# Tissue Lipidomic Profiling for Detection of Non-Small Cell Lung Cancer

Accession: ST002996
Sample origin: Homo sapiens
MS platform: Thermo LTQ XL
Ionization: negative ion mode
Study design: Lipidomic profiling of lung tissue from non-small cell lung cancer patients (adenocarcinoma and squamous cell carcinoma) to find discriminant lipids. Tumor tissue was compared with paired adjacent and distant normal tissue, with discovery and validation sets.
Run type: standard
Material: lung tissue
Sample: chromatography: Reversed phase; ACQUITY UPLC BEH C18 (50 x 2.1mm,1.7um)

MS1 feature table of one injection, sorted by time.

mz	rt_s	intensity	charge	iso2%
178.0245	323	1.7e4	-	-
695.4647	323	1.4e4	-	-
147.0549	323	1.4e4	-	-
183.0034	323	1.3e4	-	-
182.9874	323	1.2e4	-	-
186.0660	324	1.3e4	-	-
175.0136	324	1.2e4	-	-
520.9090	324	1.2e4	-	-
318.7366	324	1.2e4	-	-
138.0293	324	1.0e4	-	-
224.8791	324	8.1e3	-	-
307.9362	325	1.5e4	-	-
298.9565	325	1.2e4	-	-
232.9872	325	1.2e4	-	-
1173.7604	326	2.3e4	1	-
383.3160	326	1.4e4	-	-
178.0133	326	1.3e4	-	-
161.0230	326	1.3e4	-	-
211.1328	326	1.3e4	-	-
714.4925	326	1.3e4	-	-
166.0397	326	1.2e4	-	-
247.8091	326	9.6e3	-	-
514.8920	327	1.6e4	-	-
129.9689	327	1.5e4	-	-
193.0503	327	1.4e4	-	-
178.8575	327	1.2e4	-	-
697.4803	327	1.1e4	-	-
321.0445	327	9.9e3	-	-
149.9817	329	1.4e4	-	-
574.3223	329	1.4e4	-	-
156.0652	329	1.2e4	-	-
204.9879	329	1.1e4	-	-
197.9576	329	1.1e4	-	-
136.8901	330	1.5e4	-	-
165.0543	330	1.1e4	-	-
249.1488	330	1.1e4	-	-
111.0435	330	1.1e4	-	-
263.1647	331	1.2e4	-	-
213.0762	331	1.1e4	-	-
197.0810	332	2.0e4	-	-
221.0812	332	1.7e4	-	-
446.9051	332	1.6e4	-	-
199.0249	332	1.6e4	-	-
648.9129	332	1.0e4	-	-
131.0350	333	2.2e4	-	-
110.0231	333	2.1e4	-	-
311.2011	333	1.8e4	-	-
460.3295	333	1.2e4	-	-
174.0296	333	1.1e4	-	-
217.0474	333	1.1e4	-	-
204.9923	335	1.6e4	-	-
141.0903	335	1.3e4	-	-
250.9640	335	1.2e4	-	-
198.9654	335	1.1e4	-	-
280.9822	335	1.1e4	-	-
247.0353	335	1.0e4	-	-
188.8864	336	2.0e4	-	-
204.0291	336	1.6e4	-	-
124.0388	336	1.6e4	-	-
207.0036	336	1.4e4	-	-
223.0363	336	1.2e4	-	-
168.0554	336	1.2e4	-	-
149.0454	337	1.6e4	-	-
207.1015	337	1.6e4	-	-
252.0883	337	1.4e4	-	-
289.0549	337	1.2e4	-	-
157.8706	338	1.8e4	-	-
191.0198	338	1.5e4	-	-
125.8716	338	1.5e4	-	-
440.9110	338	1.4e4	-	-
252.8441	338	1.3e4	-	-
178.0497	338	1.2e4	-	-
810.5279	338	1.2e4	-	-
243.1593	338	1.2e4	-	-
255.8432	338	1.1e4	-	-
243.1788	338	1.0e4	-	-
231.9829	339	1.4e4	-	-
136.0024	339	1.3e4	-	-
192.0039	339	1.3e4	-	-
226.8920	339	1.2e4	-	-
143.0346	341	2.1e4	-	-
201.0760	341	1.6e4	-	-
186.0045	341	1.5e4	-	-
233.1021	341	1.4e4	-	-
175.0611	341	1.0e4	-	-
215.0915	342	1.8e4	-	-
162.0659	342	1.2e4	-	-
254.0313	342	1.1e4	-	-
227.0916	342	9.8e3	-	-
142.0032	343	1.7e4	-	-
150.0294	343	1.6e4	-	-
164.8941	343	1.5e4	-	-
195.1015	343	1.5e4	-	-
243.1958	343	1.1e4	-	-
163.0598	344	2.0e4	-	-
217.8644	344	1.8e4	-	-
177.0908	344	1.6e4	-	-
161.9770	344	1.5e4	-	-
493.2414	344	1.3e4	-	-
156.0652	344	1.2e4	-	-
114.0180	344	1.2e4	-	-
154.0244	344	1.2e4	-	-
306.9185	344	1.1e4	-	-
325.2166	344	1.1e4	-	-
186.9966	345	2.0e4	-	-
209.0455	345	1.5e4	-	-
252.9935	345	1.4e4	-	-
170.0176	347	2.0e4	-	-
184.8885	347	1.9e4	-	-
258.9584	347	1.9e4	-	-
180.9881	347	1.6e4	-	-
223.0099	347	1.6e4	-	-
165.0543	347	1.5e4	-	-
138.0290	347	1.4e4	-	-
126.0293	347	1.4e4	-	-
143.0344	348	2.3e4	-	-
171.8330	348	2.0e4	-	-
149.9867	348	1.5e4	-	-
230.0197	349	1.9e4	-	-
180.0067	349	1.5e4	-	-
308.0982	349	1.2e4	-	-
192.8891	349	1.1e4	-	-
209.8326	350	2.3e4	-	-
307.9364	350	1.9e4	-	-
217.9875	350	1.7e4	-	-
250.1441	350	1.5e4	-	-
200.0562	350	1.5e4	-	-
250.9639	350	1.4e4	-	-
137.0384	350	1.3e4	-	-
177.0544	350	1.0e4	-	-
238.8574	351	1.9e4	-	-
163.0217	351	1.8e4	-	-
187.1327	351	1.6e4	-	-
218.9700	351	1.4e4	-	-
178.8637	352	1.4e4	-	-
211.0611	352	1.2e4	-	-
298.9566	352	1.1e4	-	-
328.9757	354	1.5e4	-	-
175.0136	354	1.4e4	-	-
114.9882	354	1.1e4	-	-
184.9491	355	1.3e4	-	-
255.1595	355	9.7e3	-	-
221.0301	356	2.2e4	-	-
236.0280	356	1.7e4	-	-
135.0548	356	1.5e4	-	-
264.7660	356	1.4e4	-	-
195.8540	356	1.3e4	-	-
493.2415	356	1.3e4	-	-
128.0086	356	1.3e4	-	-
166.0397	356	1.2e4	-	-
210.0406	357	1.4e4	-	-
192.0039	357	1.3e4	-	-
460.3293	357	1.3e4	-	-
206.0196	358	1.6e4	-	-
186.0125	358	1.6e4	-	-
164.8941	358	1.5e4	-	-
193.0502	358	1.3e4	-	-
383.3160	358	1.2e4	-	-
257.9589	358	1.2e4	-	-
308.9336	358	1.1e4	-	-
239.1280	360	1.6e4	-	-
125.9947	360	1.6e4	-	-
164.0452	360	1.5e4	-	-
280.9822	360	1.3e4	-	-
187.0608	361	1.9e4	-	-
186.0044	361	1.6e4	-	-
192.8891	361	1.3e4	-	-
414.9113	361	1.1e4	-	-
141.0898	361	1.0e4	-	-
211.0965	362	1.8e4	-	-
219.9830	362	1.6e4	-	-
159.9776	362	1.5e4	-	-
179.0197	363	1.6e4	-	-
231.9829	363	1.5e4	-	-
117.0271	363	1.3e4	-	-
182.9873	363	1.2e4	-	-
392.9293	363	1.1e4	-	-
138.8586	364	1.0e4	-	-
201.0759	366	1.7e4	-	-
697.4807	366	1.4e4	-	-
249.1489	366	1.3e4	-	-
223.0966	366	1.3e4	-	-
180.9806	366	9.8e3	-	-
172.9399	367	1.7e4	-	-
298.9566	367	1.6e4	-	-
1021.1968	367	1.6e4	-	-
169.8326	367	1.3e4	-	-
125.8716	368	2.1e4	-	-
223.0099	368	1.3e4	-	-
367.9057	368	1.1e4	-	-
786.5284	369	1.7e4	-	-
514.8922	369	1.5e4	-	-
196.0613	370	1.6e4	-	-
189.8877	370	1.2e4	-	-
1022.1984	370	1.1e4	-	-
325.2166	370	1.1e4	-	-
157.0393	370	9.8e3	-	-
217.0256	372	2.1e4	-	-
150.0294	372	1.7e4	-	-
154.0396	372	1.7e4	-	-
810.5284	372	1.6e4	-	-
157.8705	372	1.2e4	-	-
672.4688	372	9.4e3	-	-
206.0196	373	1.5e4	-	-
198.0400	373	1.4e4	-	-
814.4735	373	1.3e4	-	-
149.9817	373	1.3e4	-	-
159.9776	373	1.0e4	-	-
243.1956	373	9.9e3	-	-
289.0549	374	1.7e4	-	-
252.9936	374	1.6e4	-	-
812.5438	374	1.5e4	-	-
164.8348	375	1.6e4	-	-
114.9882	375	1.4e4	-	-
129.9688	375	1.4e4	-	-
178.0497	375	1.3e4	-	-
195.1014	375	1.3e4	-	-
423.3263	375	1.3e4	-	-
233.1022	375	1.2e4	-	-
220.9781	375	1.2e4	-	-
221.0811	376	1.4e4	-	-
331.1055	376	1.3e4	-	-
186.0126	377	2.3e4	-	-
221.1537	377	2.1e4	-	-
222.8771	377	2.0e4	-	-
209.0455	377	1.7e4	-	-
243.1594	377	1.7e4	-	-
211.0609	377	1.6e4	-	-
328.9758	377	1.4e4	-	-
230.0196	377	1.4e4	-	-
217.0473	377	1.4e4	-	-
255.0153	377	1.3e4	-	-
156.0652	377	1.2e4	-	-
166.0398	377	1.1e4	-	-
118.0282	379	2.2e4	-	-
183.0035	379	1.6e4	-	-
199.0249	379	1.5e4	-	-
452.9222	379	1.5e4	-	-
241.1437	379	1.3e4	-	-
186.0660	379	1.3e4	-	-
131.0350	380	2.3e4	-	-
191.0199	380	1.5e4	-	-
213.0762	380	1.4e4	-	-
197.0452	381	1.8e4	-	-
136.8901	381	1.8e4	-	-
139.9974	381	1.7e4	-	-
243.0152	381	1.7e4	-	-
263.1646	381	1.6e4	-	-
250.9639	381	1.5e4	-	-
325.2167	381	1.4e4	-	-
141.0905	381	1.2e4	-	-
211.1329	382	1.7e4	-	-
163.0598	382	1.7e4	-	-
695.4649	382	1.5e4	-	-
108.0187	383	1.9e4	-	-
158.8917	383	1.7e4	-	-
176.0452	383	1.6e4	-	-
280.9379	383	1.2e4	-	-
182.9874	383	9.5e3	-	-
125.8985	385	2.3e4	-	-
266.9513	385	1.6e4	-	-
745.4831	385	1.5e4	-	-
252.0883	385	1.4e4	-	-
200.0090	385	1.2e4	-	-
150.0182	386	2.0e4	-	-
161.8843	386	1.4e4	-	-
201.0406	386	1.4e4	-	-
204.9922	386	1.3e4	-	-
177.0544	386	1.2e4	-	-
308.9339	386	1.2e4	-	-
178.8638	386	1.1e4	-	-
493.2413	387	1.7e4	-	-
161.9771	387	1.5e4	-	-
147.0549	387	1.5e4	-	-
181.9753	387	1.1e4	-	-
311.2011	388	1.9e4	-	-
294.9498	389	2.4e4	-	-
126.0293	389	1.9e4	-	-
231.9830	389	1.7e4	-	-
215.0915	389	1.5e4	-	-
189.8877	389	1.5e4	-	-
223.0362	389	1.1e4	-	-
135.0436	391	2.1e4	-	-
164.8942	391	1.6e4	-	-
168.0553	391	1.4e4	-	-
125.8716	392	2.2e4	-	-
154.0495	392	1.8e4	-	-
217.9876	392	1.7e4	-	-
149.0454	392	1.6e4	-	-
307.9364	392	1.5e4	-	-
188.0997	392	1.4e4	-	-
119.0001	392	1.1e4	-	-
210.0768	392	8.9e3	-	-
243.1594	393	1.6e4	-	-
211.1329	393	1.6e4	-	-
574.3221	393	1.3e4	-	-
514.8922	393	1.3e4	-	-
240.0155	394	2.0e4	-	-
392.9294	394	1.5e4	-	-
440.9109	394	1.5e4	-	-
199.0249	394	1.4e4	-	-
190.0245	394	1.1e4	-	-
114.0181	395	1.0e4	-	-
277.1437	397	1.0e4	-	-
210.0405	397	1.0e4	-	-
125.8981	398	2.4e4	-	-
520.9091	398	1.8e4	-	-
697.4813	398	1.6e4	-	-
220.8762	398	1.6e4	-	-
192.0038	398	1.5e4	-	-
266.9514	398	1.3e4	-	-
147.0296	398	1.1e4	-	-
168.0291	399	1.5e4	-	-
193.0502	399	1.3e4	-	-
133.0028	399	1.2e4	-	-
143.0346	400	2.4e4	-	-
254.0312	400	1.3e4	-	-
280.9823	400	1.0e4	-	-
149.0342	401	1.9e4	-	-
189.0293	401	1.7e4	-	-
252.9935	401	1.7e4	-	-
219.0143	401	1.1e4	-	-
166.0496	403	1.7e4	-	-
135.0549	403	1.4e4	-	-
195.1014	403	1.3e4	-	-
198.0400	403	1.3e4	-	-
211.8815	403	1.1e4	-	-
136.0024	404	1.7e4	-	-
258.9583	404	1.5e4	-	-
695.4645	404	1.5e4	-	-
179.0197	404	1.3e4	-	-
160.0251	404	1.2e4	-	-
197.8511	405	2.1e4	-	-
171.8330	405	2.1e4	-	-
440.9110	405	1.3e4	-	-
177.0543	405	1.3e4	-	-
209.0813	405	1.2e4	-	-
230.0199	405	1.0e4	-	-
298.9567	406	2.0e4	-	-
452.9220	406	2.0e4	-	-
192.8891	406	1.6e4	-	-
165.0292	406	1.4e4	-	-
309.2066	406	1.2e4	-	-
133.0139	406	1.0e4	-	-
124.0024	407	1.9e4	-	-
201.0759	407	1.7e4	-	-
240.9994	407	1.5e4	-	-
252.0882	407	1.5e4	-	-
154.0244	407	1.3e4	-	-
223.0967	407	1.3e4	-	-
219.9829	409	1.5e4	-	-
161.0343	410	1.9e4	-	-
215.0915	410	1.8e4	-	-
514.8918	410	1.4e4	-	-
182.0347	410	1.2e4	-	-
176.0453	411	1.2e4	-	-
180.0067	412	1.7e4	-	-
231.9831	412	1.3e4	-	-
252.0158	412	1.3e4	-	-
423.3264	412	1.3e4	-	-
119.0001	412	1.0e4	-	-
227.0916	412	9.6e3	-	-
207.0656	413	1.8e4	-	-
206.0196	413	1.5e4	-	-
184.8885	413	1.3e4	-	-
230.0198	413	1.3e4	-	-
159.9775	413	9.3e3	-	-
187.8875	414	2.3e4	-	-
249.1489	414	1.9e4	-	-
250.0441	414	1.7e4	-	-
188.0996	414	1.7e4	-	-
217.0474	414	1.4e4	-	-
574.3225	414	1.3e4	-	-
170.9589	414	1.2e4	-	-
112.0388	414	9.3e3	-	-
132.9219	416	2.1e4	-	-
223.0099	416	1.9e4	-	-
178.0245	416	1.6e4	-	-
219.0144	416	1.1e4	-	-
163.9976	417	1.6e4	-	-
813.4713	417	1.3e4	-	-
204.9879	417	1.2e4	-	-
191.0199	417	1.2e4	-	-
392.9294	418	1.3e4	-	-
189.0293	418	1.3e4	-	-
157.8705	419	2.2e4	-	-
180.9806	419	2.1e4	-	-
278.9932	419	2.0e4	-	-
196.9427	419	1.9e4	-	-
127.8957	419	1.9e4	-	-
493.2413	419	1.7e4	-	-
252.8442	419	1.3e4	-	-
264.7661	420	1.6e4	-	-
200.0562	420	1.5e4	-	-
318.7368	420	1.2e4	-	-
213.0762	420	1.1e4	-	-
195.8540	422	2.1e4	-	-
165.0544	422	1.6e4	-	-
156.0651	422	1.5e4	-	-
178.0132	422	1.5e4	-	-
